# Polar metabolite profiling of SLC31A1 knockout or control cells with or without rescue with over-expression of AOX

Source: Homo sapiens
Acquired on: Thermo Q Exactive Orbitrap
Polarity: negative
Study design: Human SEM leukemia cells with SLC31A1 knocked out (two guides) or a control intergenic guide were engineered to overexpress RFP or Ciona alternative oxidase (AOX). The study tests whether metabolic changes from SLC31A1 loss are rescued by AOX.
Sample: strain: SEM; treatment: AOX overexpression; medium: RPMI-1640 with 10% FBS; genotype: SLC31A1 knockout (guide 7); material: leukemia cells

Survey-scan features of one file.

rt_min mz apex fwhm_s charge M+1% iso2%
10.68 289.033 2.6e5 14 - - -
10.68 452.993 2.1e5 12 - - -
10.68 573.106 6.7e4 26 - - -
10.69 311.063 9.9e5 14 1 13 -
10.69 351.038 8.1e5 38 - - -
10.69 365.085 6.0e5 18 1 13 -
10.69 228.997 5.6e5 38 - - -
10.69 307.048 5.2e5 12 1 15 -
10.69 279.053 5.1e5 15 - - -
10.69 273.025 4.5e5 18 1 12 -
10.69 350.042 2.2e5 18 - - -
10.69 291.036 2.1e5 36 - - -
10.69 364.053 1.3e5 27 - - -
10.69 135.044 1.3e5 20 - - -
10.69 105.758 1.3e5 18 - - -
10.69 306.052 1.3e5 18 - - -
10.69 422.794 1.1e5 18 - - -
10.69 230.987 9.3e4 8 - - -
10.69 399.058 8.1e4 8 - - -
10.69 667.024 7.2e4 20 - - -
10.71 228.984 8.2e4 13 - - -
10.72 317.052 1.6e5 13 - - -
10.72 84.009 1.1e5 12 - - -
10.72 154.996 8.6e4 6 - - -
10.72 107.991 8.5e4 6 - - -
10.72 157.015 7.9e4 12 - - -
10.72 292.087 7.2e4 24 - - -
10.72 581.094 7.2e4 5 - - -
10.74 445.063 1.3e5 12 - - -
10.74 349.042 6.7e4 5 - - -
10.76 363.039 1.4e6 22 - - -
10.76 282.021 2.1e5 11 - - -
10.76 439.092 1.1e5 10 - - -
10.77 378.037 6.4e5 25 - - -
10.77 291.084 5.9e5 26 - - -
10.77 505.989 5.3e5 16 - - -
10.77 134.989 4.9e5 8 - - -
10.77 362.042 4.2e5 23 - - -
10.77 229.036 1.7e5 9 - - -
10.77 104.035 1.5e5 12 - - -
10.77 189.021 1.1e5 18 - - -
10.77 593.074 1.1e5 26 - - -
10.77 150.002 1.0e5 21 - - -
10.77 172.958 9.7e4 11 - - -
10.77 206.936 8.4e4 12 - - -
10.77 352.042 8.0e4 27 - - -
10.77 346.042 7.0e4 5 - - -
10.77 170.010 6.7e4 6 - - -
10.79 71.014 3.1e5 18 - - -
10.79 176.020 2.2e5 9 - - -
10.79 261.073 1.0e5 12 - - -
10.79 134.047 9.6e4 12 - - -
10.79 139.004 9.4e4 6 - - -
10.79 185.082 7.6e4 18 - - -
10.79 185.112 7.2e4 11 - - -
10.79 99.020 7.1e4 18 - - -
10.79 482.048 6.8e4 5 - - -
10.81 317.016 1.7e5 12 1 9 -
10.81 364.042 1.7e5 18 - - -
10.82 161.036 1.0e5 40 - - -
10.82 171.041 9.5e4 15 - - -
10.82 159.030 8.9e4 11 - - -
10.82 350.977 6.9e4 9 - - -
10.82 223.046 6.7e4 5 - - -
10.84 423.071 2.2e5 24 - - -
10.84 506.992 6.9e4 14 - - -
10.84 87.009 7.5e5 6 - - -
10.84 78.959 2.5e5 20 - - -
10.84 527.958 2.0e5 20 - - -
10.84 263.475 1.9e5 18 - - -
10.84 323.030 1.8e5 13 - - -
10.84 157.087 1.4e5 94 - - -
10.84 633.001 1.1e5 12 - - -
10.84 120.999 1.0e5 17 - - -
10.84 461.093 7.1e4 11 - - -
10.84 442.976 6.7e4 6 - - -
10.84 114.056 6.6e4 9 - - -
10.87 135.025 7.0e5 9 - - -
10.87 84.009 8.9e4 14 - - -
10.87 289.116 7.9e4 13 - - -
10.87 359.990 7.4e4 6 - - -
10.89 461.058 4.8e5 14 1 23 -
10.89 108.004 2.9e5 92 - - -
10.89 249.026 1.5e5 13 - - -
10.89 166.055 9.8e4 46 - - -
10.89 153.946 8.7e4 54 - - -
10.89 156.030 8.0e4 15 - - -
10.89 89.006 7.0e4 6 - - -
10.91 309.047 7.2e5 20 - - -
10.91 539.126 9.0e4 35 - - -
10.92 362.051 5.7e5 11 - - -
10.92 299.041 2.2e5 14 1 18 -
10.92 111.020 1.8e5 510 - - -
10.92 132.030 1.5e5 9 - - -
10.92 543.095 1.4e5 11 1 36 -
10.92 310.989 1.4e5 28 - - -
10.92 254.991 1.3e5 12 - - -
10.92 234.062 1.2e5 9 - - -
10.92 395.028 1.2e5 36 - - -
10.92 329.052 1.2e5 13 - - -
